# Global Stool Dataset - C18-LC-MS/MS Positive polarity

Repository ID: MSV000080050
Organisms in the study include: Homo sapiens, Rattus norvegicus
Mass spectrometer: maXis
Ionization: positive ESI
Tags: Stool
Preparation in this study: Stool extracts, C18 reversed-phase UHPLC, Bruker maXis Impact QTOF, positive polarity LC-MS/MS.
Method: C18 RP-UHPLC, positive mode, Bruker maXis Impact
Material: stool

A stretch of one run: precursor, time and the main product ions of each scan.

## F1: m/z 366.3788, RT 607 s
{[109.106 94],[116.115 72],[134.081 65],[151.066 69],[151.154 52],[165.981 112],[166.099 55],[191.009 55],[199.969 88],[200.204 59],[200.972 86],[202.050 69],[241.113 53],[265.098 59],[284.299 1000],[285.300 114],[364.206 53],[366.383 161]}

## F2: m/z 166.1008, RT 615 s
{[83.063 119],[84.046 151],[94.071 84],[95.051 78],[97.081 110],[107.063 190],[107.092 88],[108.022 75],[109.079 78],[111.060 88],[120.089 75],[123.099 124],[124.088 1000],[125.094 190],[126.113 88],[136.100 76],[139.090 88],[149.072 95]}

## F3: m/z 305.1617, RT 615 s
{[124.089 74],[134.072 100],[136.117 103],[151.103 80],[155.078 75],[159.120 85],[164.082 74],[167.982 102],[211.094 77],[212.245 77],[213.057 82],[218.080 85],[233.141 83],[237.135 78],[244.185 92],[245.137 80],[303.144 114],[305.163 1000]}

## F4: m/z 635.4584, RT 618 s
{[152.048 51],[166.099 47],[187.040 36],[202.093 34],[246.992 49],[247.221 50],[248.206 34],[281.083 40],[297.211 42],[340.982 33],[341.273 47],[349.241 37],[494.048 34],[495.295 34],[509.312 54],[579.749 34],[621.415 43],[635.458 1000]}

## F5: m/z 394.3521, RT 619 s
{[93.057 13],[98.922 14],[106.068 18],[134.099 182],[135.102 39],[149.027 34],[150.078 14],[177.069 17],[201.175 14],[209.197 15],[218.127 14],[251.168 21],[289.302 16],[322.258 123],[323.263 49],[324.275 14],[326.107 14],[394.353 1000]}

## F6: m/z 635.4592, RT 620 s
{[143.086 22],[155.051 26],[185.081 27],[238.146 24],[276.066 26],[295.192 26],[341.276 38],[363.258 32],[364.264 23],[434.105 24],[437.151 33],[446.991 27],[472.126 24],[509.321 26],[510.319 32],[557.369 29],[627.700 26],[635.457 1000]}

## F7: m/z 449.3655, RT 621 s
{[105.073 125],[125.083 106],[147.082 102],[149.023 106],[179.006 92],[187.154 110],[212.114 118],[216.937 118],[225.115 106],[227.103 96],[227.151 96],[231.771 110],[262.070 96],[262.994 102],[326.043 106],[357.210 108],[447.296 185],[449.367 1000]}

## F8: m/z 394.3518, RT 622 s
{[120.074 93],[124.088 127],[134.098 260],[149.027 203],[149.137 128],[172.099 123],[175.006 82],[186.097 87],[191.006 100],[203.128 89],[228.132 84],[254.174 105],[294.182 105],[303.132 112],[323.264 235],[338.216 82],[361.284 78],[394.352 1000]}

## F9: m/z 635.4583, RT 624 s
{[190.917 11],[247.214 12],[272.109 11],[295.194 16],[301.076 13],[301.131 10],[315.153 10],[341.279 13],[381.271 12],[383.195 12],[420.208 11],[509.249 10],[509.311 50],[510.325 15],[511.322 13],[592.048 14],[633.427 24],[635.459 1000]}

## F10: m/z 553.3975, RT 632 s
{[263.201 69],[264.202 28],[312.177 22],[313.185 1000],[314.188 147],[315.184 63],[551.370 33],[553.396 356]}

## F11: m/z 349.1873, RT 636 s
{[84.048 108],[110.086 110],[150.104 90],[163.089 92],[172.122 134],[183.139 92],[210.156 118],[225.076 92],[246.109 90],[252.143 107],[261.115 134],[265.108 145],[292.200 107],[299.281 90],[306.161 125],[318.125 97],[347.261 142],[349.189 1000]}

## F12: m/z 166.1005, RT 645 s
{[83.062 141],[94.063 33],[106.072 36],[107.061 59],[108.066 31],[108.083 37],[119.069 34],[121.082 38],[122.071 30],[123.088 60],[124.089 1000],[125.091 108],[131.063 36],[132.060 42],[136.099 40],[138.081 30],[149.071 34],[149.115 33]}

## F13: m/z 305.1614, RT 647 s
{[134.948 95],[146.093 92],[162.941 95],[165.106 115],[167.120 100],[188.106 82],[199.090 86],[219.126 83],[220.984 88],[224.998 104],[246.114 80],[248.068 89],[259.117 85],[272.079 94],[274.133 97],[274.228 91],[303.145 201],[305.160 1000]}

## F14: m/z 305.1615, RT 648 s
{[108.082 72],[134.076 75],[134.942 58],[145.075 72],[147.942 67],[151.002 72],[161.061 67],[163.091 80],[170.985 69],[180.074 58],[191.088 73],[192.967 73],[201.130 61],[209.062 97],[218.099 63],[230.184 60],[303.147 130],[305.162 1000]}

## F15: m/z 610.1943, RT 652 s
{[147.067 271],[149.048 286],[167.056 161],[221.087 221],[239.099 517],[241.097 146],[267.001 247],[282.050 153],[285.013 215],[286.018 256],[299.067 473],[300.069 154],[355.076 1000],[356.077 287],[357.071 274],[400.988 197],[415.041 132],[418.997 200]}

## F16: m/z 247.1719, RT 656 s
{[103.062 38],[107.061 38],[121.085 42],[122.078 49],[124.090 1000],[125.092 118],[148.091 129],[149.097 53],[151.116 73],[163.095 39],[165.118 74],[173.098 37],[176.133 40],[176.156 43],[178.069 37],[186.085 44],[189.117 95],[206.140 58]}

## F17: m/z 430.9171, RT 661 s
{[90.978 928],[92.982 74],[98.923 69],[158.965 1000],[170.033 146],[184.890 134],[207.130 79],[218.076 73],[221.013 73],[226.954 685],[228.957 113],[232.042 71],[234.030 65],[242.054 81],[265.138 69],[268.069 109],[292.831 76],[351.128 67]}
